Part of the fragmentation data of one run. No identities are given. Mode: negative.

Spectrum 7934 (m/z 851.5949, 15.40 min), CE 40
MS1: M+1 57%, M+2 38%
(124.0845 9%)|(302.3049 32%)|(363.1491 30%)|(437.1711 12%)|(591.3361 24%)|(607.3708 100%)|(851.5977 59%)

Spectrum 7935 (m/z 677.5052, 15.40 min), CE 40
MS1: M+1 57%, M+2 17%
(68.4149 5%)|(114.1795 8%)|(131.2921 6%)|(157.3019 5%)|(203.3817 6%)|(283.2653 100%)|(302.2921 22%)|(517.5093 6%)

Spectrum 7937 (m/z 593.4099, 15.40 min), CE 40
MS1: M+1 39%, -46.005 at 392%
(113.1061 28%)|(115.1048 31%)|(181.8304 29%)|(302.2795 100%)|(371.7097 31%)|(398.6936 31%)

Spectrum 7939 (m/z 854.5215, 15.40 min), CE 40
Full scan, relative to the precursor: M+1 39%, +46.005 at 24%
(78.9593 67%)|(144.9751 36%)|(197.7897 34%)|(302.3024 100%)|(337.7433 33%)|(391.2155 39%)|(422.2250 41%)|(445.1197 40%)|(461.0895 34%)|(637.9517 40%)|(854.5169 67%)

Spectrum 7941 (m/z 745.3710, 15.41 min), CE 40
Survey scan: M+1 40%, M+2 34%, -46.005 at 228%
(56.9823 29%)|(105.0459 29%)|(281.2493 54%)|(463.8002 38%)|(501.0943 100%)|(654.0208 41%)|(685.3450 96%)

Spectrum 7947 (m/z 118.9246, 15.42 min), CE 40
(99.9256 2%)|(101.9242 4%)|(101.9310 2%)|(118.9246 100%)

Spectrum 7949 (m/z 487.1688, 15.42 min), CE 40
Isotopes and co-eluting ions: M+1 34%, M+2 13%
(67.8945 9%)|(68.9384 8%)|(242.9462 20%)|(284.9363 11%)|(302.2834 24%)|(302.3205 10%)|(340.2643 10%)|(423.1143 17%)|(455.1442 26%)|(487.1697 100%)

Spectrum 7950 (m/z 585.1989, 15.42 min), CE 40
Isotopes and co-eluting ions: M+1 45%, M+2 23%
(99.9263 47%)|(199.8535 10%)|(200.8600 100%)|(221.8710 8%)|(302.2798 15%)|(391.1573 9%)|(524.4108 8%)

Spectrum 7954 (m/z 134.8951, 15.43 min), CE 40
(93.0350 1%)|(99.9261 7%)|(120.9777 2%)|(134.8951 100%)

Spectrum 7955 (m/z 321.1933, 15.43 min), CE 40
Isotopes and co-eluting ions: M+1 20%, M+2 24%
(71.9999 3%)|(74.9909 5%)|(76.9703 41%)|(94.9809 9%)|(134.9938 4%)|(150.9891 10%)|(152.9682 6%)|(160.8467 4%)|(203.0008 4%)|(287.1496 7%)|(302.3011 4%)|(303.1822 39%)|(305.1619 6%)|(321.1928 100%)

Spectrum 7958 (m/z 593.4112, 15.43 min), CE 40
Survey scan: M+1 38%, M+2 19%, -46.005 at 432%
(58.9491 63%)|(237.2226 58%)|(302.2769 83%)|(302.3092 100%)|(346.2234 59%)

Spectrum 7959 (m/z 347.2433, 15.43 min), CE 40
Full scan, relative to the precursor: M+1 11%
(57.0664 20%)|(59.0140 28%)|(87.0857 20%)|(302.2859 100%)

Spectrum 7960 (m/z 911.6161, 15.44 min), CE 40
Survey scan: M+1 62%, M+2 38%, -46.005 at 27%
(68.0753 35%)|(76.9194 35%)|(78.9588 38%)|(229.7535 36%)|(252.9361 43%)|(486.6616 50%)|(607.3691 84%)|(851.5916 100%)

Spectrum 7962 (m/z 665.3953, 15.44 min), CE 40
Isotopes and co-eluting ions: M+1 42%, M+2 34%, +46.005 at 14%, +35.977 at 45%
(104.0492 29%)|(174.0236 29%)|(200.7678 37%)|(280.0211 26%)|(302.2661 38%)|(302.3087 100%)|(421.1727 52%)|(665.3976 45%)

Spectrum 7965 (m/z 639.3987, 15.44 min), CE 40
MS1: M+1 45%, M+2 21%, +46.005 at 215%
(224.9719 5%)|(363.1499 32%)|(379.1435 4%)|(381.1600 3%)|(395.1754 100%)|(623.3666 3%)|(639.3972 28%)

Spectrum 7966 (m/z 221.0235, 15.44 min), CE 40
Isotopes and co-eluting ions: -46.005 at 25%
(89.0030 10%)|(152.1436 4%)|(221.0238 100%)

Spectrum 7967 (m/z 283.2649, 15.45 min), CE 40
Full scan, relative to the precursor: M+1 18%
(283.1674 1%)|(283.2650 100%)|(283.3415 1%)

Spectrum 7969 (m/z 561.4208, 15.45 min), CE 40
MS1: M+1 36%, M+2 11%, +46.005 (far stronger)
(116.9319 10%)|(175.1483 10%)|(303.7059 11%)|(561.4227 100%)

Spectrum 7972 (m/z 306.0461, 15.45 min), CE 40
(51.3285 69%)|(51.4472 72%)|(72.3992 75%)|(288.0355 100%)

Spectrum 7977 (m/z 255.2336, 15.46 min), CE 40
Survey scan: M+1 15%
(255.1691 1%)|(255.2337 100%)|(255.2971 1%)

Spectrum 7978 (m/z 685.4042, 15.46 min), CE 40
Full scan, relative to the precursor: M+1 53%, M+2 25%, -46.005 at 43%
(180.0039 3%)|(210.9554 6%)|(302.2940 4%)|(341.9966 3%)|(363.1500 42%)|(365.1284 7%)|(381.1602 100%)|(423.1138 6%)|(441.1276 6%)|(459.1331 5%)|(592.8687 3%)|(625.3809 59%)

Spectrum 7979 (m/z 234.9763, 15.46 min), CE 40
(59.0140 100%)|(148.9390 3%)|(190.9872 2%)|(207.9528 6%)|(234.9768 4%)

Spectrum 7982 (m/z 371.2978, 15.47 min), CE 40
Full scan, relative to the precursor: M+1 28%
(69.4906 98%)|(129.8074 100%)|(132.4925 98%)|(140.2311 96%)|(150.7112 87%)

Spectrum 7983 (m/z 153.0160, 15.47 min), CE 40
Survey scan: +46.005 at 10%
(65.9062 3%)|(103.9929 4%)|(128.9986 3%)|(133.0096 100%)|(153.0157 18%)

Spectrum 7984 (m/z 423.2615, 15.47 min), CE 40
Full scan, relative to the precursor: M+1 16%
(59.0140 37%)|(249.9511 19%)|(302.2969 100%)|(410.8986 21%)|(416.0819 21%)

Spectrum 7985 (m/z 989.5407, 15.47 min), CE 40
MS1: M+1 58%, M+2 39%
(130.9714 8%)|(230.0979 9%)|(289.1287 10%)|(416.8438 10%)|(501.0939 100%)|(539.0461 10%)|(603.8948 9%)|(727.3040 17%)|(745.3085 31%)

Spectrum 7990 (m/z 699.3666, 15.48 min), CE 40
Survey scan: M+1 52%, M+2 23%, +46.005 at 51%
(80.9696 8%)|(101.1413 9%)|(107.9536 8%)|(210.9718 7%)|(376.3449 8%)|(395.1753 26%)|(423.1146 11%)|(455.1347 15%)|(482.0721 9%)|(603.2790 7%)|(639.3996 18%)|(699.3616 100%)

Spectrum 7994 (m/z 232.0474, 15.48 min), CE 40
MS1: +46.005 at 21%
(52.5137 20%)|(55.2598 19%)|(59.0141 100%)|(61.8646 17%)|(92.4769 19%)|(112.0115 19%)|(137.2090 19%)|(157.2554 19%)|(192.5901 21%)|(232.0474 89%)

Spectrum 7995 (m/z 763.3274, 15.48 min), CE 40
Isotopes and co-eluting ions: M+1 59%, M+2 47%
(92.9563 11%)|(129.0791 11%)|(274.8813 100%)|(393.6735 13%)|(501.0908 30%)|(519.1032 27%)

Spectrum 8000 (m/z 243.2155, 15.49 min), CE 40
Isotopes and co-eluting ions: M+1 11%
(67.0508 7%)|(141.9286 14%)|(142.9252 35%)|(172.9514 6%)|(195.0643 7%)|(211.8475 7%)|(227.1844 10%)|(243.2154 100%)

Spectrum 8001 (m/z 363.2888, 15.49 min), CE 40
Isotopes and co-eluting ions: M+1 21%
(106.0694 11%)|(148.8144 12%)|(302.3046 20%)|(309.2795 100%)|(321.1933 22%)|(327.2320 13%)|(329.2473 28%)|(331.2157 20%)|(349.2725 19%)|(361.2380 46%)

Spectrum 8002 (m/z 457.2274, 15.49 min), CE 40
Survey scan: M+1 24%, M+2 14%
(59.0140 22%)|(115.9211 100%)|(238.1438 7%)|(302.2828 9%)

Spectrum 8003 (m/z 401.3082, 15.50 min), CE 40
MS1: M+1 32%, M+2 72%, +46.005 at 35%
(117.0361 53%)|(156.9452 28%)|(170.8581 23%)|(221.8251 23%)|(283.2652 100%)|(302.2808 59%)

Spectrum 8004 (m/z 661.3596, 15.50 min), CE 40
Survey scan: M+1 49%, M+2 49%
(134.9525 88%)|(150.9079 85%)|(221.8717 85%)|(448.2095 100%)

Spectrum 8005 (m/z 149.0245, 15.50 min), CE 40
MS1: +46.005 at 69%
(70.4025 90%)|(71.0646 100%)|(90.2129 92%)|(141.2942 87%)|(141.9907 96%)

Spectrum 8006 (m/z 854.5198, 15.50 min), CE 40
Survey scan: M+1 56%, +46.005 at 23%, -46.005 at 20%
(78.9595 49%)|(103.0296 36%)|(263.9808 41%)|(283.2650 57%)|(302.2812 100%)|(854.5124 63%)

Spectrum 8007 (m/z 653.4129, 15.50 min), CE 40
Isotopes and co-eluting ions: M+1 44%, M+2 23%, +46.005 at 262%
(187.0064 16%)|(202.8945 16%)|(409.1894 100%)|(653.4112 47%)

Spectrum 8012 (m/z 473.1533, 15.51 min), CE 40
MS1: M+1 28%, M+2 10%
(63.9673 5%)|(73.9693 5%)|(151.8402 6%)|(212.2703 6%)|(228.9293 22%)|(270.9236 14%)|(302.3021 10%)|(423.1149 12%)|(427.0998 6%)|(441.1249 8%)|(455.1466 12%)|(459.1408 6%)|(473.1535 100%)

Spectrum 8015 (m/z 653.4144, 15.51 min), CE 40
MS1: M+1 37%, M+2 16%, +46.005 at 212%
(53.9994 16%)|(57.0702 16%)|(302.2837 49%)|(344.6924 17%)|(359.2818 18%)|(388.2351 18%)|(392.4229 18%)|(409.1928 100%)|(412.1778 21%)|(553.3727 19%)|(653.4109 52%)

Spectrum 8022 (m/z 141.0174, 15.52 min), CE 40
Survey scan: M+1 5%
(59.0142 100%)|(76.0710 19%)|(112.1404 24%)|(124.0579 20%)

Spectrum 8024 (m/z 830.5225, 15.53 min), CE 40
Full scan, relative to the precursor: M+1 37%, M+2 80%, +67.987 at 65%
(78.9593 41%)|(93.1101 34%)|(283.2670 44%)|(302.2686 57%)|(302.3105 100%)|(530.7722 33%)|(826.0370 34%)|(830.5125 70%)

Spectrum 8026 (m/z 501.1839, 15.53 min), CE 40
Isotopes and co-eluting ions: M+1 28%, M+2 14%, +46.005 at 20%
(302.3003 100%)|(325.8517 31%)|(501.1866 78%)

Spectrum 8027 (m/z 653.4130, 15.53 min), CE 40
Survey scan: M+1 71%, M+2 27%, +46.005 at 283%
(80.9682 30%)|(94.0794 27%)|(178.1537 30%)|(190.8402 29%)|(229.8222 30%)|(302.2679 48%)|(302.3046 59%)|(409.1903 100%)|(414.1462 30%)|(653.4138 70%)

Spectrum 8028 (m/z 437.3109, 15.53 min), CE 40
(74.9383 10%)|(78.9592 25%)|(96.9606 15%)|(152.9960 63%)|(281.1205 12%)|(302.2917 48%)|(323.1690 19%)|(437.3109 100%)

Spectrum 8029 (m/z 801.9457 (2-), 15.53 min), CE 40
(146.5289 79%)|(152.9948 87%)|(208.8875 88%)|(209.4559 84%)|(325.3024 75%)|(660.2433 88%)|(1544.8477 88%)|(1545.8710 100%)

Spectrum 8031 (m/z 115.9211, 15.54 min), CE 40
(99.9261 40%)|(100.9261 1%)|(115.9210 100%)

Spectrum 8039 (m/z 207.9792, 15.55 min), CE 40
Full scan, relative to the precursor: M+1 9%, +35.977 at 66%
(59.0140 100%)|(69.0702 8%)|(177.9681 13%)|(178.9116 18%)

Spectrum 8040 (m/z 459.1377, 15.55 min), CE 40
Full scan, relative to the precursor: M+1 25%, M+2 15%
(90.2202 13%)|(96.2853 15%)|(103.3741 13%)|(106.8081 14%)|(423.1180 19%)|(441.1259 18%)|(459.1382 100%)

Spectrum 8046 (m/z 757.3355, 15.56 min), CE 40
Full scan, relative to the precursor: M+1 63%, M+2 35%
(115.9211 100%)|(130.9448 44%)|(201.1886 11%)|(215.8827 9%)|(258.2063 9%)|(302.2943 43%)|(318.3856 9%)|(745.6713 10%)

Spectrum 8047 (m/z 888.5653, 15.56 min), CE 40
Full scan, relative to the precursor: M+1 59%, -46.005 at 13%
(78.9593 29%)|(92.9336 26%)|(96.9604 51%)|(117.0361 24%)|(255.2333 52%)|(302.3003 100%)|(337.2554 26%)|(412.4691 26%)|(436.7061 31%)|(814.5176 71%)

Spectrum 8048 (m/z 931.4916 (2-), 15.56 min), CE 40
(133.2331 31%)|(136.7865 30%)|(140.3788 31%)|(152.9953 56%)|(154.0507 32%)|(158.2874 30%)|(241.0124 68%)|(283.2658 69%)|(290.0888 100%)|(302.3074 96%)|(689.0886 37%)|(965.1488 37%)|(1385.7397 38%)|(1573.9359 43%)

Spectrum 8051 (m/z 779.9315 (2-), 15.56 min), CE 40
(115.9213 49%)|(155.7918 45%)|(178.9209 44%)|(243.3341 50%)|(255.2329 100%)|(281.2486 61%)|(288.8972 68%)|(319.9412 43%)|(438.1474 69%)|(458.4473 45%)|(705.5515 65%)|(779.9288 95%)|(835.2770 51%)|(1211.0137 54%)

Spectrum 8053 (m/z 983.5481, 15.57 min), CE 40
(115.9211 100%)|(130.9449 29%)|(302.2864 35%)|(308.2938 14%)|(371.2400 15%)|(554.3328 15%)|(747.4464 16%)

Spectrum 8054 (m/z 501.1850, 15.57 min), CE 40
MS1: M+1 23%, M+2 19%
(101.8991 32%)|(137.1359 37%)|(246.1507 35%)|(415.2046 69%)|(501.1798 100%)

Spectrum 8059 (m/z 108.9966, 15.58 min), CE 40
(60.9752 8%)|(76.9703 100%)|(90.9860 7%)|(94.9807 26%)|(108.9967 27%)

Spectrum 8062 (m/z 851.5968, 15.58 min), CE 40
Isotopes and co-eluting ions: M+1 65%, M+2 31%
(111.0039 17%)|(302.3113 39%)|(363.1480 19%)|(366.8544 18%)|(536.7740 17%)|(591.3351 18%)|(607.3704 100%)

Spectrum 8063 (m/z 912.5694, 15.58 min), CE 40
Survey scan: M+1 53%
(70.0235 26%)|(78.9588 81%)|(152.9961 30%)|(302.2802 100%)|(302.3167 52%)|(303.2328 85%)|(348.8169 26%)|(349.7340 30%)|(605.1093 29%)|(608.3663 36%)|(838.5287 59%)|(912.5685 36%)

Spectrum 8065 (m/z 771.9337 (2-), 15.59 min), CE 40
(108.0957 31%)|(113.0245 40%)|(142.0514 39%)|(152.9967 61%)|(255.2305 35%)|(281.2495 55%)|(290.0899 36%)|(304.5660 34%)|(438.1492 38%)|(465.6537 33%)|(771.9359 59%)|(835.2849 100%)|(836.2891 41%)|(917.1862 42%)

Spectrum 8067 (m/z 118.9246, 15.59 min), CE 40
(99.9261 2%)|(101.9244 4%)|(118.9246 100%)

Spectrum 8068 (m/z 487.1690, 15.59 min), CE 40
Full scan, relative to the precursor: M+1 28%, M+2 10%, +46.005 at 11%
(97.9897 9%)|(129.9167 7%)|(228.9296 13%)|(242.9467 10%)|(284.9376 16%)|(423.1156 11%)|(455.1412 19%)|(473.1557 8%)|(487.1707 100%)

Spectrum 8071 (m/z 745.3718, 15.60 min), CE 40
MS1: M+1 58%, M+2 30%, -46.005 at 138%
(63.9717 15%)|(72.0859 15%)|(254.9491 18%)|(302.2895 63%)|(339.4094 15%)|(441.1263 22%)|(501.0918 63%)|(685.3456 100%)

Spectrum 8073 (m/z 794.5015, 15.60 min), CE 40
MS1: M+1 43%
(78.9592 53%)|(93.0748 29%)|(113.9503 34%)|(119.1263 39%)|(197.0967 34%)|(255.2338 56%)|(286.0736 37%)|(302.2781 100%)|(308.0856 34%)|(335.0124 34%)|(557.8464 44%)|(646.0306 42%)|(794.4985 91%)

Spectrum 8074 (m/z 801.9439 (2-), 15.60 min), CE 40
(112.7736 32%)|(152.9957 38%)|(219.0257 37%)|(226.7071 35%)|(1544.8572 100%)|(1545.8564 75%)

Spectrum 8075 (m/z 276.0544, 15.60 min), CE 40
(51.9085 37%)|(70.9452 31%)|(129.9309 36%)|(130.0177 100%)|(131.0135 93%)|(145.0298 42%)|(185.0936 32%)|(232.0464 39%)|(276.0557 57%)

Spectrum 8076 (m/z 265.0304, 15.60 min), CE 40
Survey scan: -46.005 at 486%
(96.9606 15%)|(131.0145 18%)|(133.0097 100%)|(200.8716 11%)|(221.0242 17%)|(249.0945 15%)|(265.0297 22%)

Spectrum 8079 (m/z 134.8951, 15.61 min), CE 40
(69.0215 1%)|(93.0349 1%)|(99.9260 7%)|(120.9779 1%)|(127.0696 1%)|(134.8951 100%)

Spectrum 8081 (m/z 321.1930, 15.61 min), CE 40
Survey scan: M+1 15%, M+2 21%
(50.0735 4%)|(62.9755 4%)|(76.9703 40%)|(94.9809 8%)|(134.9950 5%)|(150.9891 10%)|(266.8372 4%)|(278.8640 4%)|(302.3062 14%)|(303.1819 48%)|(305.1625 8%)|(321.1930 100%)

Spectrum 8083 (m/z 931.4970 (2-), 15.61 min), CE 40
(144.6588 16%)|(144.9467 14%)|(152.9964 38%)|(241.0106 28%)|(283.2664 80%)|(290.0890 58%)|(339.2819 19%)|(858.5466 100%)|(1573.8698 21%)

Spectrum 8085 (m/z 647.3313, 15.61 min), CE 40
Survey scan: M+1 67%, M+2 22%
(73.9723 34%)|(129.9112 35%)|(168.1905 29%)|(302.2760 36%)|(302.3103 62%)|(647.3305 100%)

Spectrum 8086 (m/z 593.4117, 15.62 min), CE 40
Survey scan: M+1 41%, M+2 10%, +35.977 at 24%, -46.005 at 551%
(54.9578 86%)|(144.9273 97%)|(540.1796 99%)|(541.2632 100%)

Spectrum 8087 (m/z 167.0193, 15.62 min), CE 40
(63.8910 20%)|(68.9958 25%)|(147.0255 100%)|(151.0065 29%)|(153.0039 36%)

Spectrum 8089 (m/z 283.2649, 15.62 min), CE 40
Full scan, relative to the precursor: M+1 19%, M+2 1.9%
(243.7590 1%)|(283.2650 100%)

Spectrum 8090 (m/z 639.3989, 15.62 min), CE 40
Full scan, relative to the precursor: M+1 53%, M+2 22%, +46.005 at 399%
(88.8611 2%)|(146.8292 2%)|(224.9700 4%)|(293.6996 2%)|(295.1908 2%)|(302.2728 3%)|(346.8320 2%)|(363.1490 35%)|(379.1467 4%)|(395.1754 100%)|(639.3963 28%)

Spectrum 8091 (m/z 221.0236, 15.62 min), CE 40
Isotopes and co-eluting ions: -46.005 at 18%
(52.9979 2%)|(87.0072 4%)|(89.0024 12%)|(140.0643 3%)|(177.0168 3%)|(221.0239 100%)

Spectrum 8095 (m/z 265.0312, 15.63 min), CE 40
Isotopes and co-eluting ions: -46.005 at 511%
(78.0900 11%)|(94.0638 9%)|(96.9605 22%)|(107.9603 11%)|(131.0147 10%)|(133.0093 100%)|(133.0349 14%)|(221.0234 24%)|(242.7448 11%)|(265.0324 28%)

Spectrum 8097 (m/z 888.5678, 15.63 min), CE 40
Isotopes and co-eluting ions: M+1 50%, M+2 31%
(78.9592 48%)|(96.9604 100%)|(106.9582 34%)|(198.1478 30%)|(814.5237 82%)

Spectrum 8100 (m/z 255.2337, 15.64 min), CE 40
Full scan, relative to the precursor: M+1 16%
(116.9285 1%)|(255.2337 100%)

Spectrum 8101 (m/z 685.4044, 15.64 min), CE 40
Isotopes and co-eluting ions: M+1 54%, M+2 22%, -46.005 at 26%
(80.9705 2%)|(210.9564 7%)|(212.9342 2%)|(270.9246 5%)|(363.1503 32%)|(365.1301 7%)|(381.1600 100%)|(423.1171 6%)|(441.1249 8%)|(459.1357 4%)|(609.3497 2%)|(625.3829 49%)|(642.1061 2%)

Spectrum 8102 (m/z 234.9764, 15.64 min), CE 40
(59.0140 100%)|(148.9396 5%)|(207.9533 4%)|(234.9757 4%)

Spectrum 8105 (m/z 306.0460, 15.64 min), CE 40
(73.0046 35%)|(104.0078 33%)|(130.0176 39%)|(174.0242 100%)|(175.0207 95%)|(263.8838 37%)|(288.0345 84%)|(302.2998 57%)

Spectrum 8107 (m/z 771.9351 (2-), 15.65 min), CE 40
(281.2501 43%)|(290.0875 50%)|(302.2881 59%)|(308.2978 60%)|(407.3160 31%)|(438.1422 60%)|(438.6474 33%)|(459.8002 33%)|(484.8897 38%)|(678.3924 31%)|(771.9266 50%)|(778.5051 31%)|(835.2827 100%)|(836.2759 49%)

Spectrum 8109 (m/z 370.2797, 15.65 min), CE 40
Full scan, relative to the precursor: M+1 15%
(51.6856 92%)|(66.0094 81%)|(104.5804 100%)|(120.6709 84%)|(126.3806 81%)|(256.5973 94%)

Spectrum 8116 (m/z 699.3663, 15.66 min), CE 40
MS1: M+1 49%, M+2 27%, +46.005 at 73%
(55.0585 11%)|(302.2932 14%)|(388.1863 10%)|(395.1727 23%)|(423.1161 22%)|(455.1394 25%)|(639.3915 20%)|(699.3633 100%)

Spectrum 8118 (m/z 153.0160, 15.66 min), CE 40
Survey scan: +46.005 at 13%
(53.9327 3%)|(89.0026 4%)|(133.0097 100%)|(134.0091 4%)|(153.0162 20%)

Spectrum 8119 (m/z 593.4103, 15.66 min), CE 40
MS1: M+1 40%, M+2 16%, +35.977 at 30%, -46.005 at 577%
(50.1518 24%)|(64.2699 18%)|(84.5319 24%)|(94.1711 26%)|(101.1498 28%)|(103.2250 21%)|(122.7309 23%)|(125.1797 20%)|(129.9195 25%)|(210.5257 24%)|(302.2814 100%)|(401.9854 22%)

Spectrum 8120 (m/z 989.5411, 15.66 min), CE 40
(101.1390 7%)|(156.0624 7%)|(176.9477 9%)|(501.0945 100%)|(608.0081 9%)|(727.2961 25%)|(745.3154 33%)|(888.1730 9%)|(985.3912 8%)

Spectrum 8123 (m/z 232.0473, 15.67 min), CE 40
(59.0141 66%)|(142.9261 14%)|(143.9265 30%)|(204.8817 12%)|(232.0470 100%)

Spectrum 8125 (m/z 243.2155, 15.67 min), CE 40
(63.0715 8%)|(127.1146 8%)|(141.9286 49%)|(142.9252 89%)|(199.8531 10%)|(227.1857 11%)|(243.2162 100%)

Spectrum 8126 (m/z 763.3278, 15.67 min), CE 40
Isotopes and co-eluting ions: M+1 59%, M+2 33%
(202.8396 10%)|(208.9139 7%)|(240.3047 8%)|(274.8822 100%)|(302.2728 10%)|(302.3059 19%)|(383.8056 8%)|(431.6785 9%)|(501.0881 38%)|(505.5316 10%)|(519.1010 27%)

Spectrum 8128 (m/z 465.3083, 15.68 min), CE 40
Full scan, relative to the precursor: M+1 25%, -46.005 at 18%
(53.9373 27%)|(59.0140 100%)|(63.0113 27%)|(126.1159 29%)|(209.0704 29%)

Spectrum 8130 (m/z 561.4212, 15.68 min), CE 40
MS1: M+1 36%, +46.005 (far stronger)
(50.0884 15%)|(70.0310 16%)|(72.7365 17%)|(75.3601 17%)|(87.9633 18%)|(91.3805 18%)|(101.6765 17%)|(101.7262 17%)|(109.3930 17%)|(112.4770 21%)|(174.4167 18%)|(561.4160 100%)

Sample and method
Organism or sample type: Mus musculus
MS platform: Thermo Q Exactive HF hybrid Orbitrap
Preparation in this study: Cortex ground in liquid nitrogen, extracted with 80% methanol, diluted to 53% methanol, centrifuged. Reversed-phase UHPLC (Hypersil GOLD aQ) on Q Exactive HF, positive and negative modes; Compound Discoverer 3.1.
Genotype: FMR1 knockout
Material: anterior cingulate cortex
Run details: treatment: KO; sample source: Anterior Cingulate Cortex; chromatography: Reversed phase; Thermo Hypersil GOLD aQ (100 x 2.1mm,1.9um)
Dataset: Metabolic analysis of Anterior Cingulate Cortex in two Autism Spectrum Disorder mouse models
